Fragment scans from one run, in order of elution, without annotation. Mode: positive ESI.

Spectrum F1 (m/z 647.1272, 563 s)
{132.099, 96}
{158.095, 54}
{175.151, 67}
{184.854, 56}
{215.144, 56}
{247.824, 67}
{262.197, 52}
{305.860, 60}
{307.818, 52}
{397.256, 60}
{406.274, 71}
{632.967, 65}
{644.433, 67}
{645.465, 100}

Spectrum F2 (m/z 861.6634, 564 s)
{83.086, 6}
{95.084, 5}
{99.081, 7}
{190.901, 5}
{253.146, 5}
{331.231, 6}
{613.067, 5}
{632.376, 5}
{712.144, 5}
{858.062, 5}
{859.499, 6}
{859.555, 13}
{859.632, 10}
{861.664, 100}

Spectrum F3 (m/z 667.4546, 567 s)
{137.105, 6}
{164.097, 8}
{175.130, 13}
{186.127, 9}
{195.806, 9}
{552.328, 6}
{561.366, 9}
{630.969, 8}
{648.120, 7}
{664.224, 7}
{664.490, 18}
{665.429, 8}
{665.934, 8}
{667.450, 100}

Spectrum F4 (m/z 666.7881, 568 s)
{101.082, 22}
{101.099, 21}
{117.090, 25}
{160.085, 29}
{275.107, 25}
{437.405, 21}
{485.348, 23}
{525.359, 24}
{607.405, 22}
{663.437, 59}
{663.605, 23}
{664.442, 31}
{664.524, 22}
{666.782, 100}

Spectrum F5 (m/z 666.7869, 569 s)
{247.868, 18}
{249.017, 19}
{267.844, 20}
{307.196, 24}
{327.091, 19}
{329.100, 21}
{350.232, 21}
{399.248, 21}
{583.910, 21}
{599.624, 19}
{663.443, 51}
{664.460, 25}
{664.801, 35}
{666.788, 100}

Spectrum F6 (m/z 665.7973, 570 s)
{118.098, 34}
{157.120, 45}
{185.115, 41}
{214.136, 36}
{267.173, 100}
{380.255, 39}
{467.293, 39}
{467.807, 62}
{648.444, 34}
{659.922, 37}
{662.758, 37}
{663.467, 61}
{663.572, 62}
{663.659, 34}

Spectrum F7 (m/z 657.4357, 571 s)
{81.033, 11}
{175.134, 16}
{186.125, 20}
{214.139, 15}
{215.143, 12}
{247.827, 25}
{264.184, 16}
{325.220, 16}
{467.314, 12}
{641.426, 17}
{654.465, 34}
{654.958, 21}
{655.336, 13}
{657.437, 100}

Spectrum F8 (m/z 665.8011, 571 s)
{175.134, 36}
{221.109, 35}
{247.828, 31}
{261.708, 44}
{262.058, 32}
{290.149, 29}
{452.709, 40}
{467.837, 45}
{482.040, 34}
{582.886, 36}
{607.397, 31}
{662.771, 45}
{663.127, 59}
{663.460, 100}

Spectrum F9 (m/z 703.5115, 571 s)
{83.010, 10}
{117.087, 17}
{203.052, 11}
{312.188, 10}
{336.816, 10}
{357.217, 10}
{365.193, 10}
{699.812, 10}
{700.477, 12}
{700.524, 10}
{700.969, 12}
{701.489, 20}
{701.972, 14}
{703.515, 100}

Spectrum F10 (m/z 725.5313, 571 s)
{198.124, 11}
{427.792, 9}
{510.340, 11}
{525.329, 10}
{666.789, 10}
{667.455, 21}
{667.508, 9}
{667.791, 21}
{668.126, 10}
{722.029, 13}
{722.519, 13}
{723.525, 13}
{723.750, 11}
{725.524, 100}

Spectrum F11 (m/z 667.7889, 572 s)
{175.138, 8}
{186.121, 5}
{214.133, 6}
{244.164, 4}
{267.173, 7}
{273.186, 6}
{331.229, 6}
{371.251, 4}
{632.426, 4}
{652.617, 4}
{660.467, 5}
{665.467, 6}
{665.813, 6}
{667.786, 100}

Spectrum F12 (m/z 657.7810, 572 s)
{115.076, 13}
{227.804, 11}
{267.175, 19}
{438.284, 24}
{447.290, 18}
{493.243, 11}
{545.376, 17}
{554.394, 12}
{597.734, 12}
{621.426, 11}
{654.457, 29}
{654.947, 13}
{655.148, 11}
{657.775, 100}

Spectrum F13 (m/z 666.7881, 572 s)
{117.089, 44}
{175.132, 49}
{186.142, 59}
{200.131, 47}
{215.147, 100}
{250.255, 44}
{267.173, 51}
{289.188, 43}
{306.204, 45}
{340.864, 47}
{389.245, 100}
{545.378, 41}
{615.087, 43}
{663.474, 49}

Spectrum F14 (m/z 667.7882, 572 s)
{81.030, 5}
{87.050, 4}
{186.124, 7}
{227.811, 4}
{301.210, 4}
{327.063, 4}
{329.194, 4}
{447.294, 6}
{487.355, 4}
{574.395, 4}
{620.338, 4}
{622.036, 4}
{666.134, 6}
{667.793, 100}

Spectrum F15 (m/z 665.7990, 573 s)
{99.072, 36}
{157.081, 39}
{175.129, 55}
{186.132, 55}
{228.820, 56}
{244.160, 38}
{247.834, 38}
{248.167, 44}
{250.962, 39}
{267.176, 41}
{662.443, 44}
{662.929, 50}
{663.435, 76}
{663.479, 100}

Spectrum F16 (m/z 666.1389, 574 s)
{204.151, 45}
{247.823, 40}
{252.158, 36}
{267.176, 62}
{287.191, 39}
{296.092, 35}
{302.207, 42}
{306.205, 70}
{447.300, 48}
{467.309, 95}
{640.652, 42}
{663.120, 42}
{663.448, 100}
{666.135, 51}

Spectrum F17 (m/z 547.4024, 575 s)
{135.004, 21}
{193.008, 52}
{211.020, 13}
{221.118, 9}
{270.226, 12}
{297.085, 10}
{305.138, 100}
{323.149, 52}
{376.729, 10}
{544.344, 9}
{544.390, 10}
{544.894, 21}
{545.404, 18}
{545.512, 8}

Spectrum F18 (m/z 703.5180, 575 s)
{203.062, 14}
{291.717, 10}
{409.276, 23}
{445.773, 9}
{603.738, 12}
{632.754, 12}
{641.356, 11}
{641.904, 9}
{666.634, 12}
{668.448, 10}
{700.452, 15}
{701.458, 27}
{701.535, 11}
{703.519, 100}

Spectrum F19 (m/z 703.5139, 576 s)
{81.026, 16}
{133.078, 15}
{138.102, 15}
{203.054, 15}
{207.136, 19}
{250.149, 14}
{384.253, 21}
{525.355, 14}
{667.983, 16}
{700.796, 15}
{701.039, 31}
{701.122, 37}
{701.483, 25}
{703.515, 100}

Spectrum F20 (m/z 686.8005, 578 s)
{247.153, 7}
{287.188, 9}
{316.201, 8}
{438.298, 7}
{584.404, 8}
{641.936, 7}
{642.431, 7}
{648.577, 7}
{679.816, 7}
{683.482, 19}
{683.986, 28}
{684.476, 12}
{684.829, 9}
{686.802, 100}

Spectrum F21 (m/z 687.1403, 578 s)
{108.087, 9}
{117.093, 8}
{175.141, 13}
{247.828, 8}
{251.802, 9}
{514.845, 10}
{552.383, 8}
{667.782, 9}
{680.441, 10}
{683.489, 32}
{683.981, 41}
{684.490, 23}
{685.445, 37}
{687.137, 100}

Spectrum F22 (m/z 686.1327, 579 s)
{117.089, 15}
{127.149, 24}
{175.138, 14}
{267.913, 17}
{273.187, 16}
{409.265, 19}
{409.765, 16}
{429.279, 18}
{666.599, 14}
{682.455, 32}
{683.475, 100}
{683.545, 14}
{683.992, 37}
{684.473, 27}

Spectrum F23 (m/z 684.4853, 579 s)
{117.092, 81}
{137.061, 67}
{159.120, 81}
{244.167, 87}
{286.859, 58}
{306.204, 67}
{344.903, 63}
{388.786, 60}
{438.288, 60}
{563.386, 77}
{582.894, 75}
{681.440, 100}
{682.491, 94}
{684.480, 88}

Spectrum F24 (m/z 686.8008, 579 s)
{117.092, 8}
{243.158, 5}
{262.199, 5}
{273.186, 5}
{393.753, 5}
{442.341, 5}
{524.373, 5}
{649.884, 5}
{683.422, 5}
{683.477, 23}
{683.983, 17}
{684.485, 17}
{684.951, 7}
{686.797, 100}

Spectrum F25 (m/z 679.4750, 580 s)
{115.072, 11}
{173.083, 14}
{215.140, 11}
{267.177, 11}
{329.194, 10}
{364.246, 12}
{399.255, 16}
{508.240, 11}
{675.956, 12}
{676.473, 11}
{676.784, 31}
{677.120, 82}
{677.460, 100}
{677.804, 42}

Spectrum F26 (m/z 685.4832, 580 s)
{117.087, 26}
{175.135, 18}
{190.905, 23}
{191.948, 22}
{247.834, 23}
{291.214, 18}
{305.877, 17}
{327.224, 24}
{389.275, 18}
{487.266, 18}
{646.002, 18}
{682.476, 27}
{683.429, 25}
{683.480, 100}

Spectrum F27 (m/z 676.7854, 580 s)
{131.074, 24}
{197.079, 29}
{227.811, 22}
{244.170, 33}
{270.148, 19}
{309.168, 24}
{311.220, 24}
{350.223, 20}
{351.212, 22}
{388.257, 20}
{619.416, 23}
{674.490, 23}
{674.963, 46}
{676.785, 100}

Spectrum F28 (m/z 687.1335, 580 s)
{117.091, 16}
{186.127, 8}
{244.166, 6}
{285.847, 9}
{447.293, 8}
{683.491, 9}
{683.979, 10}
{684.477, 15}
{684.800, 10}
{684.971, 7}
{685.029, 13}
{685.440, 11}
{685.484, 18}
{687.135, 100}

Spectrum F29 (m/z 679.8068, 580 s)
{108.091, 12}
{228.142, 27}
{267.163, 13}
{331.247, 15}
{417.282, 12}
{660.457, 12}
{676.109, 13}
{676.787, 55}
{676.960, 22}
{677.117, 100}
{677.286, 12}
{677.450, 58}
{677.791, 31}
{677.854, 15}

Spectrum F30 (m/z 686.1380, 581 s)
{115.073, 19}
{117.091, 23}
{215.149, 14}
{247.830, 16}
{256.999, 18}
{291.176, 18}
{343.887, 14}
{438.293, 17}
{447.274, 15}
{683.361, 15}
{683.478, 72}
{683.972, 33}
{684.477, 47}
{686.130, 100}

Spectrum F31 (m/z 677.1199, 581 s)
{101.095, 13}
{117.089, 20}
{186.125, 10}
{233.174, 14}
{272.179, 12}
{273.185, 15}
{301.208, 10}
{305.866, 14}
{336.726, 10}
{467.809, 14}
{651.785, 10}
{674.459, 12}
{675.477, 19}
{677.119, 100}

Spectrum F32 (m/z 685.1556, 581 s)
{113.133, 19}
{186.124, 26}
{227.818, 21}
{247.824, 31}
{312.327, 19}
{313.193, 18}
{341.158, 19}
{380.273, 22}
{404.825, 25}
{445.275, 22}
{682.464, 34}
{682.971, 29}
{683.327, 18}
{683.479, 100}

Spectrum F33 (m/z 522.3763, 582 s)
{143.110, 6}
{188.879, 7}
{188.908, 9}
{190.901, 21}
{222.064, 6}
{242.014, 7}
{283.253, 6}
{309.013, 7}
{355.188, 7}
{362.960, 8}
{440.461, 7}
{479.298, 8}
{483.294, 8}
{522.382, 100}

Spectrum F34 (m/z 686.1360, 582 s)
{178.873, 13}
{227.813, 36}
{267.181, 13}
{283.256, 15}
{319.165, 14}
{381.154, 17}
{485.401, 13}
{629.108, 15}
{682.506, 23}
{683.405, 13}
{683.480, 36}
{683.987, 42}
{684.474, 33}
{686.128, 100}

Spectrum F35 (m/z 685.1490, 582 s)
{117.090, 21}
{293.179, 19}
{306.197, 19}
{330.196, 18}
{437.774, 29}
{469.322, 22}
{583.404, 20}
{635.434, 17}
{641.427, 28}
{647.565, 19}
{682.431, 19}
{682.460, 21}
{682.985, 18}
{683.478, 100}

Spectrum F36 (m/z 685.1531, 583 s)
{87.043, 17}
{117.091, 33}
{138.110, 16}
{173.054, 20}
{233.175, 34}
{247.827, 37}
{302.224, 16}
{383.017, 23}
{467.324, 17}
{661.464, 17}
{670.482, 17}
{677.955, 18}
{679.446, 20}
{683.480, 100}

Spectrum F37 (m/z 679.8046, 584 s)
{185.113, 19}
{195.151, 16}
{215.144, 33}
{244.165, 14}
{248.163, 26}
{273.183, 18}
{409.264, 14}
{554.370, 16}
{574.383, 18}
{676.789, 90}
{677.121, 100}
{677.454, 63}
{677.791, 31}
{678.129, 28}

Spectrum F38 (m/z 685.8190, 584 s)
{117.092, 59}
{244.164, 36}
{281.137, 28}
{285.709, 25}
{385.211, 44}
{389.244, 26}
{436.314, 39}
{496.830, 30}
{682.600, 30}
{683.131, 25}
{683.432, 47}
{683.484, 68}
{683.983, 100}
{685.820, 25}

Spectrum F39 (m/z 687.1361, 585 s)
{208.908, 3}
{215.144, 4}
{244.168, 4}
{247.828, 6}
{248.166, 4}
{267.175, 6}
{273.181, 6}
{683.491, 4}
{683.980, 9}
{684.481, 5}
{684.811, 3}
{685.143, 3}
{685.441, 6}
{687.135, 100}

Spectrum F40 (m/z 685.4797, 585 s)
{87.046, 88}
{117.093, 56}
{247.830, 46}
{272.183, 45}
{305.868, 68}
{371.240, 56}
{389.107, 52}
{416.961, 65}
{611.416, 49}
{619.646, 51}
{671.471, 77}
{680.498, 49}
{682.343, 80}
{683.495, 100}

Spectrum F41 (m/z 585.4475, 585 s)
{156.985, 2}
{173.076, 4}
{175.037, 3}
{175.136, 3}
{203.086, 3}
{304.984, 3}
{352.811, 2}
{411.384, 3}
{420.865, 2}
{455.159, 2}
{529.389, 5}
{583.333, 3}
{583.441, 2}
{585.449, 100}

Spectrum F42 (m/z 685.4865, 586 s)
{175.133, 97}
{186.128, 59}
{285.839, 76}
{331.212, 79}
{389.234, 65}
{447.309, 56}
{460.651, 70}
{525.356, 57}
{564.391, 52}
{583.383, 60}
{662.942, 56}
{679.461, 71}
{681.987, 65}
{683.481, 100}

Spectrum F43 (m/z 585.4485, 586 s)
{173.083, 2}
{176.989, 2}
{179.008, 3}
{179.901, 2}
{211.094, 2}
{258.886, 2}
{267.123, 2}
{289.173, 2}
{308.161, 2}
{317.200, 2}
{446.708, 2}
{530.338, 2}
{580.367, 2}
{585.450, 100}

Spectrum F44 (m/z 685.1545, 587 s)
{81.032, 71}
{101.095, 62}
{117.089, 96}
{383.257, 64}
{389.261, 69}
{397.261, 64}
{513.864, 64}
{530.691, 71}
{596.865, 100}
{670.935, 65}
{671.478, 76}
{679.477, 95}
{682.467, 67}
{683.487, 100}

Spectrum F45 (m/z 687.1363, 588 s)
{157.105, 3}
{175.133, 6}
{186.126, 7}
{215.146, 3}
{447.301, 3}
{487.319, 3}
{496.325, 3}
{561.352, 3}
{613.840, 3}
{627.630, 3}
{683.390, 4}
{685.200, 3}
{685.439, 16}
{687.137, 100}

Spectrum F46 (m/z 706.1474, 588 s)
{257.164, 8}
{305.879, 9}
{373.244, 10}
{377.246, 9}
{398.284, 10}
{438.284, 18}
{458.303, 8}
{687.144, 10}
{702.563, 10}
{703.513, 100}
{704.011, 89}
{704.163, 11}
{704.520, 63}
{706.149, 25}

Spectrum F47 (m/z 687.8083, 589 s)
{81.030, 8}
{101.095, 10}
{157.121, 8}
{175.131, 15}
{215.141, 9}
{287.182, 8}
{299.294, 8}
{684.961, 15}
{685.114, 8}
{685.158, 14}
{685.430, 17}
{685.487, 15}
{686.125, 24}
{687.805, 100}

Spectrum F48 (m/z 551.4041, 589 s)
{164.957, 7}
{207.096, 9}
{218.929, 8}
{221.131, 8}
{269.065, 9}
{306.340, 8}
{312.114, 9}
{315.020, 7}
{323.150, 8}
{383.965, 11}
{391.720, 9}
{449.273, 7}
{533.375, 8}
{551.404, 100}

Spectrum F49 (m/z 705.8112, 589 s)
{291.156, 7}
{310.718, 7}
{363.200, 11}
{432.769, 7}
{473.311, 7}
{641.439, 7}
{675.386, 7}
{701.301, 8}
{702.457, 6}
{703.348, 6}
{703.513, 94}
{704.015, 100}
{704.139, 10}
{705.816, 22}

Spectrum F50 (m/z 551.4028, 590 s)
{123.044, 4}
{132.985, 5}
{199.167, 6}
{239.236, 5}
{325.194, 4}
{341.085, 6}
{378.999, 6}
{401.840, 4}
{449.260, 5}
{488.704, 6}
{505.335, 4}
{525.904, 6}
{549.888, 4}
{551.400, 100}

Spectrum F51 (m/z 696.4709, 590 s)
{81.029, 47}
{157.113, 28}
{194.089, 33}
{229.151, 30}
{233.176, 40}
{239.919, 35}
{254.184, 33}
{269.819, 32}
{291.219, 28}
{342.219, 29}
{653.410, 32}
{694.422, 31}
{694.811, 28}
{696.469, 100}

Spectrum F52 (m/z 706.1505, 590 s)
{87.041, 7}
{117.086, 9}
{273.193, 7}
{379.212, 8}
{552.017, 7}
{581.748, 7}
{640.379, 7}
{687.470, 8}
{687.805, 10}
{703.517, 81}
{704.017, 100}
{704.463, 12}
{704.510, 33}
{706.151, 35}

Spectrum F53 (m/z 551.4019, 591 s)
{138.058, 3}
{165.050, 3}
{217.105, 4}
{237.102, 5}
{241.147, 3}
{253.103, 3}
{254.940, 3}
{267.093, 3}
{278.107, 3}
{456.722, 3}
{485.237, 4}
{510.971, 4}
{525.477, 4}
{551.403, 100}

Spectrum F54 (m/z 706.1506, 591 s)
{203.054, 8}
{267.176, 6}
{411.244, 6}
{493.361, 6}
{525.847, 8}
{526.014, 11}
{603.726, 6}
{612.415, 6}
{648.611, 8}
{703.514, 100}
{703.817, 9}
{704.021, 46}
{704.519, 32}
{706.155, 38}

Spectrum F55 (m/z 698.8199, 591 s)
{115.077, 8}
{203.056, 8}
{247.828, 9}
{248.165, 7}
{389.262, 7}
{496.834, 8}
{554.370, 7}
{583.882, 7}
{695.474, 20}
{696.133, 61}
{696.467, 100}
{696.528, 11}
{696.808, 45}
{697.139, 10}

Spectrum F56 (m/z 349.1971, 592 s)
{98.984, 40}
{151.093, 34}
{167.113, 53}
{183.009, 40}
{185.115, 45}
{197.128, 49}
{209.078, 34}
{210.908, 38}
{248.908, 43}
{277.273, 41}
{283.167, 92}
{347.175, 100}

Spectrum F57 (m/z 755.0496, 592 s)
{243.192, 16}
{328.256, 16}
{364.221, 15}
{565.929, 17}
{686.607, 18}
{690.917, 16}
{707.147, 16}
{751.509, 19}
{752.183, 27}
{752.498, 18}
{752.570, 41}
{753.269, 65}
{753.528, 32}
{755.050, 100}

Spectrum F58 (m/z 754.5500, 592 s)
{101.098, 10}
{137.108, 9}
{215.184, 9}
{273.168, 11}
{392.915, 9}
{435.286, 10}
{532.351, 11}
{696.141, 15}
{751.498, 10}
{752.190, 10}
{752.253, 13}
{752.942, 11}
{753.027, 27}
{754.547, 100}

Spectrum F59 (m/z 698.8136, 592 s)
{115.074, 10}
{175.135, 11}
{195.801, 11}
{244.172, 12}
{273.184, 13}
{305.869, 18}
{306.738, 9}
{400.775, 9}
{409.785, 9}
{438.794, 9}
{696.132, 100}
{696.469, 81}
{696.801, 65}
{697.133, 45}

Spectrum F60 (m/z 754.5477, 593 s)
{117.089, 14}
{215.128, 11}
{219.103, 11}
{336.972, 16}
{453.041, 10}
{503.976, 10}
{512.666, 10}
{580.728, 10}
{706.145, 13}
{751.503, 13}
{751.592, 17}
{752.595, 21}
{753.020, 71}
{754.546, 100}

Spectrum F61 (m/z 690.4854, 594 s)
{111.115, 7}
{286.851, 7}
{491.829, 7}
{604.415, 7}
{686.483, 7}
{686.753, 10}
{686.804, 53}
{687.138, 100}
{687.466, 53}
{687.808, 19}
{688.119, 8}
{688.468, 11}
{688.513, 9}
{690.483, 26}

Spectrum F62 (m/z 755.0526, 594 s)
{227.240, 11}
{696.805, 17}
{707.148, 12}
{710.954, 18}
{717.750, 13}
{718.285, 12}
{739.434, 16}
{751.153, 12}
{751.496, 18}
{752.028, 13}
{753.000, 20}
{753.267, 49}
{753.518, 37}
{755.050, 100}

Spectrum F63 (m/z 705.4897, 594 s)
{185.115, 11}
{190.905, 11}
{204.184, 13}
{343.180, 11}
{409.273, 16}
{441.334, 12}
{467.860, 12}
{525.354, 11}
{525.848, 11}
{670.467, 14}
{687.470, 15}
{702.472, 14}
{703.516, 100}
{703.940, 12}

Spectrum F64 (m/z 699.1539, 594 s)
{190.901, 13}
{247.162, 17}
{313.206, 8}
{445.275, 9}
{496.323, 11}
{525.844, 9}
{695.663, 10}
{696.064, 10}
{696.132, 96}
{696.469, 100}
{696.801, 77}
{697.012, 10}
{697.140, 19}
{697.479, 18}

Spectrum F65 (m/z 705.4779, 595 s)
{117.091, 10}
{244.166, 14}
{267.172, 10}
{379.252, 10}
{445.249, 10}
{496.830, 15}
{525.344, 11}
{561.358, 10}
{700.703, 10}
{702.830, 13}
{702.990, 10}
{703.514, 100}
{703.948, 11}
{705.484, 92}

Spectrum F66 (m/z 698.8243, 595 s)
{117.087, 12}
{175.134, 17}
{186.121, 11}
{267.175, 15}
{287.182, 11}
{288.262, 14}
{332.234, 11}
{429.282, 12}
{641.927, 16}
{683.939, 12}
{696.130, 83}
{696.463, 100}
{696.796, 91}
{697.134, 49}

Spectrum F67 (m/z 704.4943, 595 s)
{81.029, 41}
{203.052, 69}
{224.169, 38}
{243.152, 33}
{267.175, 66}
{273.191, 33}
{318.224, 35}
{325.219, 68}
{700.499, 35}
{701.469, 35}
{701.601, 45}
{702.481, 56}
{702.528, 54}
{704.504, 100}

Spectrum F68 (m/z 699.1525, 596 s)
{157.108, 14}
{186.126, 14}
{215.147, 22}
{247.832, 25}
{305.870, 16}
{438.290, 15}
{496.319, 15}
{612.409, 14}
{680.799, 15}
{696.129, 100}
{696.468, 98}
{696.802, 89}
{697.130, 49}
{697.470, 42}

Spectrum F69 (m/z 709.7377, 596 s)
{399.189, 4}
{493.323, 3}
{545.369, 5}
{705.796, 5}
{706.150, 77}
{706.233, 4}
{706.272, 3}
{706.482, 100}
{706.815, 51}
{707.144, 27}
{707.488, 23}
{707.827, 10}
{709.740, 11}

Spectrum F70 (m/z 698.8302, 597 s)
{175.133, 8}
{186.119, 9}
{233.175, 7}
{244.170, 8}
{267.179, 8}
{495.319, 7}
{496.330, 7}
{682.029, 6}
{695.239, 8}
{696.132, 62}
{696.466, 100}
{696.799, 40}
{697.134, 27}
{697.211, 7}

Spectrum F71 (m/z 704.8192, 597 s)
{99.079, 75}
{117.090, 98}
{264.162, 81}
{267.176, 79}
{336.719, 69}
{344.898, 75}
{461.340, 81}
{485.325, 69}
{516.349, 100}
{661.522, 83}
{670.483, 71}
{677.449, 73}
{702.489, 81}
{703.289, 75}

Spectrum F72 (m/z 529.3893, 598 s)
{173.080, 10}
{190.902, 44}
{195.034, 14}
{198.128, 10}
{290.911, 10}
{315.053, 13}
{316.865, 11}
{396.269, 11}
{442.120, 14}
{460.027, 11}
{463.038, 10}
{515.348, 12}
{527.387, 12}
{529.389, 100}

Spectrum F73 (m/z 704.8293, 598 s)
{117.088, 61}
{175.067, 65}
{203.050, 70}
{215.142, 79}
{248.212, 61}
{273.191, 74}
{319.193, 65}
{322.203, 60}
{343.894, 65}
{371.242, 65}
{487.826, 61}
{505.345, 75}
{702.136, 100}
{702.503, 84}

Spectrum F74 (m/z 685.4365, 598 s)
{93.072, 2}
{267.176, 3}
{304.206, 2}
{313.203, 2}
{365.749, 2}
{400.263, 2}
{445.259, 2}
{513.037, 2}
{515.744, 2}
{681.806, 3}
{682.149, 2}
{683.154, 3}
{683.430, 3}
{685.439, 100}

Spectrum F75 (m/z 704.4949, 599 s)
{101.095, 25}
{117.088, 44}
{157.117, 23}
{299.025, 25}
{308.200, 23}
{325.213, 31}
{342.230, 24}
{389.250, 25}
{551.342, 26}
{617.864, 28}
{631.433, 24}
{663.452, 26}
{702.975, 28}
{704.504, 100}

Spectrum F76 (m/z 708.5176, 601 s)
{313.193, 3}
{663.461, 3}
{705.470, 3}
{705.820, 8}
{706.150, 70}
{706.484, 100}
{706.817, 68}

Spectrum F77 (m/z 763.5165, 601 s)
{101.072, 100}
{102.076, 20}
{175.017, 9}
{476.241, 10}
{706.151, 24}
{706.486, 31}
{724.260, 13}
{759.503, 11}
{760.254, 16}
{760.503, 31}
{760.681, 13}
{761.012, 76}
{761.507, 22}
{761.548, 15}

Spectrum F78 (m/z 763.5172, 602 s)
{101.071, 100}
{102.072, 9}
{217.104, 4}
{265.267, 4}
{583.900, 5}
{636.874, 4}
{706.145, 19}
{706.483, 19}
{706.813, 6}
{731.000, 5}
{759.609, 5}
{760.510, 13}
{761.019, 18}
{761.520, 15}

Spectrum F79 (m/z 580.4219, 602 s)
{95.045, 6}
{197.087, 4}
{228.242, 4}
{246.923, 3}
{256.908, 5}
{271.048, 4}
{282.280, 3}
{340.902, 5}
{412.777, 3}
{510.278, 6}
{566.189, 5}
{569.427, 5}
{578.370, 4}
{580.424, 100}

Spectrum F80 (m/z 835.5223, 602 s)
{173.078, 100}
{218.069, 4}
{254.181, 5}
{309.278, 6}
{379.221, 6}
{686.439, 6}
{751.513, 13}
{752.008, 8}
{796.788, 5}
{831.896, 5}
{832.230, 5}
{832.569, 6}
{833.217, 4}
{833.570, 7}

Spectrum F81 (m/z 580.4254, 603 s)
{117.963, 3}
{185.973, 3}
{218.106, 2}
{223.089, 2}
{373.250, 3}
{385.265, 2}
{411.162, 2}
{438.906, 4}
{496.066, 2}
{518.998, 2}
{578.235, 3}
{578.405, 3}
{578.447, 3}
{580.423, 100}

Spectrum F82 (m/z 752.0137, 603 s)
{87.055, 26}
{157.125, 26}
{563.390, 24}
{658.945, 28}
{685.439, 31}
{706.147, 30}
{706.460, 29}
{709.996, 29}
{749.040, 25}
{749.501, 100}
{749.835, 53}
{750.175, 70}
{750.503, 33}
{752.012, 54}

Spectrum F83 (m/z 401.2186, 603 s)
{123.082, 5}
{148.960, 6}
{150.062, 6}
{153.127, 5}
{165.060, 6}
{298.173, 5}
{352.681, 8}
{353.165, 9}
{353.695, 6}
{354.164, 7}
{355.666, 8}
{377.017, 7}
{399.228, 9}
{399.308, 100}

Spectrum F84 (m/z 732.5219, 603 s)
{305.925, 20}
{447.289, 22}
{641.936, 20}
{665.460, 22}
{687.454, 52}
{688.441, 29}
{706.472, 32}
{706.518, 21}
{707.506, 25}
{712.730, 24}
{729.501, 100}
{730.000, 89}
{730.512, 42}
{731.016, 46}

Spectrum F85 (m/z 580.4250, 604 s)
{169.196, 3}
{173.080, 2}
{184.892, 2}
{203.055, 5}
{217.113, 2}
{241.191, 2}
{299.233, 2}
{303.017, 2}
{324.145, 3}
{403.148, 2}
{570.767, 2}
{577.366, 2}
{578.358, 2}
{580.421, 100}

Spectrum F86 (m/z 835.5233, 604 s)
{173.078, 100}
{174.081, 22}
{193.077, 8}
{553.366, 12}
{559.080, 8}
{705.815, 8}
{747.150, 11}
{751.516, 18}
{754.499, 8}
{831.800, 9}
{831.896, 10}
{832.576, 16}
{833.559, 11}
{833.618, 13}

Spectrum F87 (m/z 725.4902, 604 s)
{495.263, 5}
{551.334, 4}
{663.452, 11}
{664.462, 4}
{685.436, 100}
{686.442, 49}
{687.444, 10}
{725.494, 8}

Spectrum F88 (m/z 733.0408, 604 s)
{173.077, 11}
{186.123, 9}
{356.783, 11}
{429.286, 9}
{688.474, 14}
{706.496, 10}
{706.826, 11}
{729.484, 45}
{729.946, 10}
{729.997, 83}
{730.503, 34}
{730.810, 11}
{731.512, 41}
{733.037, 100}

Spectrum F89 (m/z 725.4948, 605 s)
{439.206, 4}
{495.260, 4}
{496.277, 4}
{551.330, 6}
{663.453, 11}
{664.456, 5}
{685.435, 100}
{686.442, 40}
{687.445, 5}
{725.493, 9}

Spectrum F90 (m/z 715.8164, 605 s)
{173.080, 15}
{302.212, 15}
{324.876, 24}
{325.116, 16}
{357.911, 15}
{386.228, 15}
{460.660, 16}
{496.863, 27}
{573.390, 19}
{621.417, 17}
{676.460, 16}
{713.083, 19}
{713.826, 30}
{715.814, 100}

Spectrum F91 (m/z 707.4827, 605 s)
{117.089, 23}
{228.822, 31}
{286.310, 21}
{383.141, 39}
{495.280, 22}
{507.341, 23}
{583.387, 23}
{663.452, 31}
{664.453, 20}
{704.498, 22}
{705.016, 27}
{705.500, 24}
{705.858, 25}
{707.484, 100}
